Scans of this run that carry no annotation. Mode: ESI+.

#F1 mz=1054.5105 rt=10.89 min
low [0-10%]: 724.496 600.513 577.515 237.081 299.059 851.572
mid [10-50%]: 783.576 146.983 723.498 784.566 599.497
high [50-100%]: 782.566

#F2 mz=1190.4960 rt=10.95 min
low [0-10%]: 299.054 780.550 782.441 724.503 784.525 239.093 429.036 373.099
mid [10-50%]: 783.584 783.536 850.546 723.507 599.505 784.597 809.581 808.572 355.059
high [50-100%]: 782.564

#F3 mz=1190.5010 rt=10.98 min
low [0-10%]: 223.068 851.557 782.428 355.057 373.057 808.590 239.090 784.524 852.553 371.094 782.318 359.029
mid [10-50%]: 783.538 783.578 850.553 723.474 784.576
high [50-100%]: 782.566

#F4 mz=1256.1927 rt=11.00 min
low [0-10%]: 808.592 784.585 784.528 782.418 749.501 809.587 808.561 918.527 724.491 780.553 986.533
mid [10-50%]: 1256.203 783.570 850.549 851.553 223.072 225.040
high [50-100%]: 782.563

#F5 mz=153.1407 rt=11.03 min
low [0-10%]: 125.113 96.082 112.101 110.102 138.109
mid [10-50%]: 111.098
high [50-100%]: 153.140

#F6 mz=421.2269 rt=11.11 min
low [0-10%]: 141.091 164.993 323.156 255.077
mid [10-50%]: 221.054 146.982 322.135 203.038 321.085
high [50-100%]: 321.139 421.225

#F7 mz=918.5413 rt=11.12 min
low [0-10%]: 725.489 578.520 467.246 780.562
mid [10-50%]: 783.568 723.491 599.500 724.495 600.495 577.523 782.437 784.573
high [50-100%]: 782.565 146.983

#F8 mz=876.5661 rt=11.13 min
low [0-10%]: 751.493 808.404 147.987 750.364 603.463 604.512 226.953
mid [10-50%]: 809.594 809.559 750.523 626.520 808.481 810.568 603.524
high [50-100%]: 146.983 808.583 625.513 749.502

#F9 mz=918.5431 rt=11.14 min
low [0-10%]: 578.524 578.488 725.499 780.549 164.997 782.355
mid [10-50%]: 783.572 599.500 724.499 600.507 577.516 784.560
high [50-100%]: 782.561 146.984 723.495

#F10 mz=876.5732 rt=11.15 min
low [0-10%]: 164.998 627.549 749.354 811.578 782.548 626.421
mid [10-50%]: 625.508 809.594 809.548 750.513 603.540 626.524 810.573 751.514 809.486
high [50-100%]: 808.590 749.509 146.983

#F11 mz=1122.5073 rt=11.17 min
low [0-10%]: 146.984 851.567 724.490 851.527 599.486 850.510 782.374 852.573
mid [10-50%]: 783.578 784.584 723.498 850.564
high [50-100%]: 782.565

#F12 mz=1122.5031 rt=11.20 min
low [0-10%]: 723.498 780.540 724.510 851.565 783.414 852.548 723.412 146.959 781.512
mid [10-50%]: 850.556 784.572 146.986
high [50-100%]: 782.566 783.571

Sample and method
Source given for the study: animalia
MS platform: maXis
Preparation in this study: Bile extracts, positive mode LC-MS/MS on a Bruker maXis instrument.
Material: bile
Method: positive mode LC-MS/MS, maXis
Project: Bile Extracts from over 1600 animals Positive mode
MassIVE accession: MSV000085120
